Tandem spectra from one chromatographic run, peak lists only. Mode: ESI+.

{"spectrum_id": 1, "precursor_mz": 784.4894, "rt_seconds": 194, "msms": [[89.0611,19],[117.0907,2],[131.0691,5],[133.0858,26],[134.0921,1],[175.0966,6],[177.1139,9],[221.1416,4],[767.4594,10],[768.4630,9],[769.4762,2],[781.4349,3],[782.4734,2],[784.4883,100]]}

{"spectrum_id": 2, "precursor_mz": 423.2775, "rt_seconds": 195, "msms": [[89.0609,81],[133.0882,100],[166.0917,36],[177.1134,49],[188.1055,24],[199.1281,23],[210.1174,24],[221.1400,32],[243.1514,29],[406.2516,81],[406.7520,19],[414.7635,27],[417.2401,37],[421.2248,28]]}

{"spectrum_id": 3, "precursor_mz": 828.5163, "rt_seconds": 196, "msms": [[89.0611,21],[90.0645,2],[131.0724,4],[133.0873,32],[159.1022,2],[175.0978,2],[177.1122,7],[353.2136,3],[463.2758,2],[635.0938,2],[811.4901,8],[812.4949,5],[826.4578,2],[828.5142,100]]}

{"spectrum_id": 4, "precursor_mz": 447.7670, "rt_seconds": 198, "msms": [[89.0609,100],[124.0822,16],[133.0858,93],[144.0806,16],[166.0916,31],[177.1143,59],[188.1050,24],[210.1193,36],[221.1354,21],[428.2589,19],[436.7767,22],[437.2780,15],[439.2546,75],[439.7584,27]]}

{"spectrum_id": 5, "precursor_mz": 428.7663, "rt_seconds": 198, "msms": [[80.0547,11],[87.0455,7],[89.0611,65],[102.0692,12],[124.0813,15],[133.0867,100],[146.0945,10],[155.1020,24],[164.1068,8],[168.1071,8],[177.1137,50],[199.1269,16],[221.1394,13],[243.1525,10]]}

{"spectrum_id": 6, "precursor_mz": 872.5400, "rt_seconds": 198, "msms": [[87.0441,8],[89.0619,23],[133.0859,30],[159.1045,4],[177.1137,11],[265.1551,3],[300.8306,3],[442.2780,3],[515.6166,4],[831.9818,3],[855.5146,11],[856.4520,3],[856.5201,6],[872.5414,100]]}

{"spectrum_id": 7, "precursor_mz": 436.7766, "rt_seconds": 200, "msms": [[80.0561,13],[89.0611,69],[131.0711,10],[133.0876,100],[155.1025,13],[166.0923,16],[177.1123,60],[188.1054,11],[199.1248,20],[210.1186,12],[221.1390,20],[239.1467,7],[243.1562,8],[435.2274,16]]}

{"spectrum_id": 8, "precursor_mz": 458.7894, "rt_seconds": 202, "msms": [[89.0608,100],[102.0692,17],[103.0383,15],[124.0846,10],[133.0859,53],[144.0782,10],[155.1004,14],[175.0956,11],[177.1134,65],[188.1082,13],[210.1172,12],[221.1389,20],[243.1479,10],[457.2365,10]]}

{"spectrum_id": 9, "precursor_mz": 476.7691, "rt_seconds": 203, "msms": [[89.0612,100],[103.0402,63],[131.0723,21],[133.0852,59],[166.0922,34],[177.1176,21],[217.1113,33],[221.1411,22],[239.1250,26],[261.1306,22],[276.1591,25],[283.1429,22],[466.2805,30],[468.2654,20]]}

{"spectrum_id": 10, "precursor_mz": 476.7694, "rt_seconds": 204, "msms": [[87.0463,33],[89.0611,95],[103.0412,31],[133.0861,100],[144.0803,32],[177.1131,67],[195.0868,21],[199.1272,18],[203.0789,26],[221.1424,36],[239.1236,24],[246.1082,19],[468.2621,26],[476.7727,22]]}

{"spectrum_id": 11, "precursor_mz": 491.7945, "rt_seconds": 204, "msms": [[89.0605,100],[133.0861,85],[144.0785,25],[166.0934,32],[177.1125,68],[188.1056,40],[210.1151,34],[232.1310,28],[254.1440,27],[276.1554,12],[472.2892,23],[480.8029,20],[483.2798,50],[483.7798,27]]}

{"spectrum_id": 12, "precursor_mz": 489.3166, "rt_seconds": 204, "msms": [[89.0609,94],[103.0406,18],[133.0860,100],[177.1129,56],[188.0997,15],[199.1290,21],[210.1151,14],[221.1408,23],[254.1438,13],[472.2973,21],[480.8029,21],[481.3016,14],[483.2796,43],[487.2562,15]]}

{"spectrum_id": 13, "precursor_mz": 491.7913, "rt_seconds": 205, "msms": [[89.0612,64],[133.0879,100],[155.1005,14],[166.0913,22],[177.1124,47],[199.1263,16],[210.1183,34],[221.1401,34],[232.1314,17],[254.1437,18],[472.2917,14],[480.8003,17],[483.2782,57],[483.7796,19]]}

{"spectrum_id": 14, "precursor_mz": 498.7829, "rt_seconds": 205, "msms": [[89.0593,100],[133.0850,55],[147.0639,27],[177.1102,46],[210.1142,31],[225.0892,27],[261.1338,41],[276.1585,33],[298.1726,24],[479.2820,29],[487.8033,43],[490.2684,29],[490.7736,27],[497.1984,34]]}

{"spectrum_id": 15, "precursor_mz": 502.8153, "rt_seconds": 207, "msms": [[80.0574,17],[89.0601,100],[133.0883,86],[134.0880,13],[144.0783,13],[155.1043,14],[175.0973,17],[177.1133,57],[199.1292,19],[221.1398,39],[243.1519,22],[283.1848,17],[494.3046,14],[501.2590,51]]}

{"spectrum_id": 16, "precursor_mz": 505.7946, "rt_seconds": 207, "msms": [[87.0470,15],[89.0609,98],[133.0867,100],[144.0793,18],[146.0981,7],[166.0915,13],[177.1137,50],[188.1042,34],[199.1284,13],[210.1174,18],[221.1395,19],[243.1564,10],[265.1678,7],[327.2050,7]]}

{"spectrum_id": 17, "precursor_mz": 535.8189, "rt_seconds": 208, "msms": [[89.0596,77],[133.0881,100],[144.0779,17],[166.0893,28],[177.1136,61],[188.1037,38],[210.1170,14],[232.1354,24],[254.1382,20],[524.8279,21],[525.3270,25],[527.3090,90],[527.8130,40],[535.8182,70]]}

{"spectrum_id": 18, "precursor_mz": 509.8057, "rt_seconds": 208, "msms": [[89.0596,80],[103.0382,41],[133.0878,100],[166.0868,20],[177.1147,92],[199.1267,20],[221.1391,22],[254.1465,25],[265.1663,23],[309.1890,15],[371.2366,16],[494.8083,14],[502.8088,62],[508.2434,19]]}

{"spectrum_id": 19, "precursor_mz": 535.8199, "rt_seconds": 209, "msms": [[89.0609,86],[133.0878,90],[144.0777,37],[177.1142,54],[188.1045,32],[210.1179,38],[221.1396,21],[265.1650,19],[276.1581,21],[516.3164,20],[524.8273,36],[527.3081,100],[527.8109,40],[535.8167,71]]}

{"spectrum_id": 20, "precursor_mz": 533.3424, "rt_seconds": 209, "msms": [[87.0434,21],[89.0615,100],[133.0864,80],[166.0905,28],[177.1151,39],[188.1057,17],[199.1235,18],[232.1321,15],[265.1673,15],[524.8307,51],[525.3296,32],[527.3113,51],[527.8029,19],[531.2839,21]]}

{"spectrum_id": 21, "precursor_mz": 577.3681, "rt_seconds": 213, "msms": [[89.0603,61],[124.0807,13],[133.0875,100],[177.1129,52],[188.1016,20],[221.1408,24],[254.1473,14],[276.1551,15],[568.8555,40],[569.3569,14],[569.8589,21],[571.3321,28],[574.2950,13],[577.3726,42]]}

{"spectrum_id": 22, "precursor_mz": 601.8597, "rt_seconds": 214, "msms": [[89.0608,51],[124.0820,16],[133.0875,85],[177.1133,53],[188.1051,23],[221.1400,19],[590.8658,44],[591.3718,26],[591.8739,22],[593.3430,54],[593.8485,24],[599.3802,26],[599.8823,20],[601.8601,100]]}

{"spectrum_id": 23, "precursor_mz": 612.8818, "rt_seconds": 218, "msms": [[89.0612,100],[124.0819,13],[131.0736,12],[133.0875,77],[144.0765,16],[175.0965,13],[177.1140,47],[199.1268,12],[221.1405,27],[232.1268,10],[243.1549,16],[309.1873,14],[469.2498,10],[611.3261,59]]}

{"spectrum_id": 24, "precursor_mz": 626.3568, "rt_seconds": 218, "msms": [[89.0604,26],[133.0859,56],[166.0914,10],[177.1113,31],[221.1396,26],[254.1456,10],[615.3613,16],[622.0272,9],[623.0330,100],[623.3420,11],[623.8641,24],[624.0346,25],[624.3677,24],[626.3505,60]]}

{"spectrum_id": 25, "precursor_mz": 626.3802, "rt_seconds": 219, "msms": [[89.0609,33],[102.0694,8],[133.0864,53],[177.1145,36],[199.1273,11],[221.1413,9],[243.1531,15],[265.1643,10],[309.1905,7],[615.3569,11],[623.0313,100],[623.8680,18],[624.0351,24],[624.3636,8]]}

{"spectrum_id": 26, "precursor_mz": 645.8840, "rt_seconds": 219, "msms": [[89.0610,100],[103.0386,18],[133.0880,97],[134.0936,22],[177.1117,51],[188.1041,20],[254.1439,35],[265.1669,31],[634.8903,35],[637.3719,53],[637.8774,43],[643.4029,66],[643.9025,29],[645.8829,81]]}

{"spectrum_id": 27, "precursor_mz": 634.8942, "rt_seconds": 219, "msms": [[80.0583,15],[89.0608,100],[133.0879,98],[166.0901,12],[177.1131,49],[199.1288,28],[221.1404,56],[232.1450,15],[243.1503,21],[331.1814,12],[454.1663,13],[626.8911,18],[632.3813,16],[633.3354,52]]}

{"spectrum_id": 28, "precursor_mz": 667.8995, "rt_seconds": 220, "msms": [[89.0619,51],[133.0868,48],[177.1124,60],[188.1001,13],[232.1315,9],[254.1417,8],[656.9075,41],[657.4076,22],[659.3887,33],[659.8884,27],[660.3878,21],[665.4202,50],[665.9243,36],[667.8994,100]]}

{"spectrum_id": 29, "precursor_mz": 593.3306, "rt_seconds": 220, "msms": [[211.1257,8],[225.1440,7],[270.1346,3],[271.1489,6],[285.1599,14],[343.1662,93],[344.1711,92],[345.1789,14],[467.2499,4],[468.2506,12],[469.2521,11],[470.2736,4],[591.3206,23],[593.3321,100]]}

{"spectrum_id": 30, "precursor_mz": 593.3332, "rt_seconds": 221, "msms": [[164.0717,4],[211.1236,7],[225.1407,4],[283.1445,5],[285.1606,10],[343.1676,69],[344.1731,57],[345.1773,17],[346.1779,3],[468.2509,9],[469.2569,9],[470.2613,5],[591.3172,33],[593.3314,100]]}

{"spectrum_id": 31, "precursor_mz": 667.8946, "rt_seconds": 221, "msms": [[89.0603,83],[117.0934,21],[133.0857,56],[144.0786,15],[146.0963,15],[177.1118,50],[190.1180,27],[232.1360,18],[656.9059,23],[657.4210,21],[659.3818,58],[665.4144,47],[665.9308,42],[667.8996,100]]}

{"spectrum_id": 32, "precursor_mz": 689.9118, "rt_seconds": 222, "msms": [[87.0454,19],[89.0613,96],[90.0648,26],[133.0871,100],[144.0802,42],[177.1119,51],[221.1454,24],[353.2156,14],[361.9935,13],[678.9182,49],[681.4033,30],[687.4357,46],[687.9221,13],[689.9155,88]]}

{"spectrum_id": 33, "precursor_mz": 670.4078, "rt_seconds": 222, "msms": [[89.0613,68],[129.0590,15],[133.0875,100],[151.0364,15],[155.0992,32],[177.1127,57],[221.1398,36],[243.1537,21],[265.1723,33],[568.3557,13],[659.3903,70],[664.3948,15],[667.9088,56],[668.8934,36]]}

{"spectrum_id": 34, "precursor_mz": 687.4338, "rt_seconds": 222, "msms": [[89.0607,33],[131.0666,16],[133.0853,31],[144.0760,19],[146.0934,22],[177.1107,35],[265.1638,28],[276.1547,40],[353.2180,19],[665.4070,16],[679.4233,31],[681.3929,35],[681.8918,27],[687.4377,100]]}

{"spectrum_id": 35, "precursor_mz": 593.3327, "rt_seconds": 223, "msms": [[164.0730,4],[166.0894,4],[211.1273,5],[285.1599,9],[343.1671,85],[344.1723,76],[345.1807,30],[346.1815,6],[468.2528,14],[469.2602,10],[470.2670,20],[471.2670,5],[591.3193,51],[593.3331,100]]}

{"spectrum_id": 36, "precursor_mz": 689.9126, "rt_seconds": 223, "msms": [[89.0596,69],[90.0646,28],[124.0814,18],[133.0879,100],[177.1116,53],[199.1272,30],[221.1408,59],[232.1357,20],[243.1554,22],[261.1298,20],[679.4292,25],[687.4292,91],[687.9409,42],[689.9138,84]]}

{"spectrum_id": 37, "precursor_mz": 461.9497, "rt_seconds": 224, "msms": [[80.0562,18],[87.0462,28],[89.0617,55],[102.0680,12],[124.0831,27],[133.0881,100],[145.0276,7],[146.0983,21],[155.1015,23],[159.1190,7],[175.0968,10],[177.1139,53],[221.1430,15],[403.3775,7]]}

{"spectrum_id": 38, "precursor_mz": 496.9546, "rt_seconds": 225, "msms": [[80.0563,17],[89.0610,100],[133.0861,84],[144.0785,22],[166.0931,39],[177.1133,40],[188.1049,34],[221.1374,24],[232.1301,16],[235.7945,24],[251.0818,16],[309.1903,32],[482.2467,17],[491.2816,18]]}

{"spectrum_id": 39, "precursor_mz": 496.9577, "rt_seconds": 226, "msms": [[89.0604,93],[102.0691,19],[124.0811,27],[133.0877,100],[155.1035,25],[166.0915,35],[177.1123,57],[199.1250,31],[210.1192,29],[215.1284,34],[221.1361,20],[243.1515,18],[254.1422,19],[479.2865,25]]}

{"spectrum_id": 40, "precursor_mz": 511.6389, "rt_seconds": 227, "msms": [[89.0592,39],[102.0685,12],[124.0813,16],[133.0874,51],[166.0935,20],[177.1130,46],[188.1031,19],[199.1270,20],[210.1171,14],[215.1284,100],[221.1354,20],[265.1683,16],[479.2836,18],[497.2942,15]]}

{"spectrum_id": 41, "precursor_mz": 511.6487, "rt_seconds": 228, "msms": [[80.0553,10],[89.0609,52],[102.0679,20],[124.0815,18],[133.0870,82],[155.0998,15],[166.0905,26],[177.1132,32],[199.1259,22],[215.1286,100],[221.1416,34],[232.1311,9],[479.2905,15],[497.3035,16]]}

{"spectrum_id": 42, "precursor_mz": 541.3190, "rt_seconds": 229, "msms": [[89.0596,28],[133.0861,32],[144.0782,15],[166.0921,19],[177.1146,17],[188.1050,9],[210.1194,14],[215.1301,100],[216.1329,10],[259.1580,14],[277.1106,8],[303.1854,7],[373.2211,7],[523.3139,14]]}

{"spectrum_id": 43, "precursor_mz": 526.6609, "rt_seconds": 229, "msms": [[87.0457,12],[89.0611,47],[124.0808,20],[133.0858,100],[146.0972,14],[168.1062,13],[175.0978,13],[177.1132,51],[199.1292,12],[208.1357,10],[215.1286,29],[221.1398,22],[232.1353,13],[265.1608,9]]}

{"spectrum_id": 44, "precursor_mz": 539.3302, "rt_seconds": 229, "msms": [[89.0597,37],[133.0872,56],[144.0804,16],[177.1152,34],[185.1197,14],[188.1069,21],[191.7698,14],[210.1158,13],[215.1295,100],[221.1382,31],[265.1654,20],[303.1812,16],[347.2080,17],[523.3147,26]]}

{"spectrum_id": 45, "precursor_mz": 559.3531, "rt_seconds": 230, "msms": [[89.0594,5],[133.0867,11],[215.1291,100],[216.1324,11],[259.1540,13],[303.1795,7],[304.1878,4],[347.2077,10],[523.3110,15],[524.3180,6],[541.3189,21],[542.3246,9],[557.3116,12],[559.3533,10]]}

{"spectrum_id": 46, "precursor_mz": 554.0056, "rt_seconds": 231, "msms": [[89.0604,100],[102.0675,18],[124.0822,22],[133.0886,98],[144.0788,30],[146.0916,20],[155.1017,18],[177.1164,38],[188.1040,23],[210.1181,18],[215.1286,100],[216.1320,18],[221.1415,38],[259.1560,18]]}

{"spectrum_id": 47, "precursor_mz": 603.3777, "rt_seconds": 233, "msms": [[89.0610,7],[133.0873,6],[197.1213,5],[215.1295,100],[216.1300,10],[241.1465,6],[259.1559,16],[303.1790,12],[347.2083,7],[567.3370,13],[568.3416,7],[585.3459,25],[587.3531,4],[603.3760,21]]}

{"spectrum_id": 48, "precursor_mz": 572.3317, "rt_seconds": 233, "msms": [[89.0612,100],[133.0869,85],[155.1017,21],[166.0929,21],[177.1132,71],[188.1034,39],[215.1308,65],[221.1386,31],[232.1323,37],[265.1674,23],[564.9911,25],[569.9824,20],[570.3182,22],[572.3336,48]]}

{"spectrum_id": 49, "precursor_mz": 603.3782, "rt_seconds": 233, "msms": [[89.0590,5],[133.0874,5],[197.1175,7],[215.1292,100],[216.1317,9],[241.1461,4],[259.1562,16],[303.1823,13],[567.3363,14],[568.3364,6],[585.3521,16],[586.3549,6],[601.6672,5],[603.3812,19]]}

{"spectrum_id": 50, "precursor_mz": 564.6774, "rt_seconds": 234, "msms": [[80.0574,22],[89.0607,100],[102.0703,26],[124.0829,26],[133.0878,83],[144.0809,27],[146.0961,25],[155.1028,64],[168.1097,22],[177.1139,92],[199.1230,31],[221.1400,29],[254.1440,21],[562.3110,34]]}

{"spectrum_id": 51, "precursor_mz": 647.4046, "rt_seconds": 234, "msms": [[89.0612,8],[133.0856,12],[177.1146,5],[197.1155,7],[215.1287,100],[216.1328,4],[259.1537,13],[303.1814,17],[347.2122,8],[611.3620,13],[612.3666,6],[629.3786,10],[630.3798,6],[647.4026,23]]}

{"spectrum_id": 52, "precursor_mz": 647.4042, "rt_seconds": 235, "msms": [[89.0604,14],[125.0955,4],[133.0862,14],[177.1168,4],[215.1291,100],[216.1328,16],[241.1472,4],[259.1544,12],[303.1807,10],[347.2073,6],[611.3577,13],[629.3777,16],[630.3795,5],[647.4017,25]]}

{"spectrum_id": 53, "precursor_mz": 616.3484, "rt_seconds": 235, "msms": [[89.0605,75],[133.0875,57],[144.0783,28],[166.0889,27],[177.1144,45],[199.1260,29],[215.1293,66],[241.9426,22],[243.9433,38],[254.1462,24],[609.0247,21],[609.6761,25],[614.3450,22],[616.3536,100]]}

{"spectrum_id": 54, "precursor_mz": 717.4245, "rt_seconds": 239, "msms": [[133.0896,22],[156.0599,9],[177.1136,10],[215.1283,100],[216.1314,17],[259.1517,16],[265.1679,11],[347.2142,13],[391.2364,9],[435.2684,10],[554.2399,8],[617.3956,9],[699.4113,15],[717.4179,14]]}

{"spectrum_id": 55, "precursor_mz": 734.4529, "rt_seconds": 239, "msms": [[89.0613,6],[133.0881,6],[177.1137,4],[197.1179,4],[215.1285,54],[259.1531,8],[303.1819,8],[347.2088,6],[391.2267,4],[523.3092,3],[699.4034,6],[717.4255,13],[718.4283,4],[734.4520,100]]}

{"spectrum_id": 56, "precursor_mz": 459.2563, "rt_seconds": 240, "msms": [[101.0681,10],[102.0685,12],[103.0732,10],[131.1180,9],[153.0904,9],[177.1105,12],[187.0860,10],[198.0775,10],[199.1346,10],[252.0072,9],[284.9358,9],[381.2999,11],[400.2218,9],[459.2567,100]]}

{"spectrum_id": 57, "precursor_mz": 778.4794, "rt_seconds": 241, "msms": [[133.0887,9],[177.1106,4],[189.1160,3],[197.1172,3],[215.1295,56],[216.1318,5],[225.1904,3],[241.1454,8],[259.1585,11],[303.1829,6],[609.1586,3],[743.4481,4],[761.4455,5],[778.4787,100]]}

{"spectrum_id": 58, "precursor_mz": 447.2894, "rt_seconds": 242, "msms": [[109.1042,6],[126.0937,5],[203.0652,5],[208.1104,5],[257.1654,5],[314.0692,5],[335.1127,5],[346.1319,6],[370.1679,7],[380.0077,5],[427.1147,5],[428.3174,15],[431.3318,5],[447.2922,100]]}

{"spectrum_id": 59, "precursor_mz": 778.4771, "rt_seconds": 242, "msms": [[89.0612,5],[133.0883,6],[177.1129,6],[215.1279,58],[216.1318,8],[241.1416,7],[259.1549,13],[287.1477,4],[303.1797,9],[479.2720,5],[743.4588,5],[761.4437,8],[762.4574,8],[778.4843,100]]}

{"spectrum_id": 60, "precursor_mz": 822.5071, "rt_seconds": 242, "msms": [[89.0620,12],[125.0988,5],[133.0860,17],[215.1295,100],[216.1318,8],[241.1415,8],[259.1552,16],[303.1724,12],[347.2105,8],[465.2139,5],[643.3387,5],[696.7723,6],[788.4929,5],[822.5026,68]]}

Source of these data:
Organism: Homo sapiens
Instrument: maXis
Study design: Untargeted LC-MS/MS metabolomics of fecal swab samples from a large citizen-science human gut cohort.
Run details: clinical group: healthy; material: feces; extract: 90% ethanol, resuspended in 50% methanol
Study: AmericanGut3K dataset
Tags: Fecal
MassIVE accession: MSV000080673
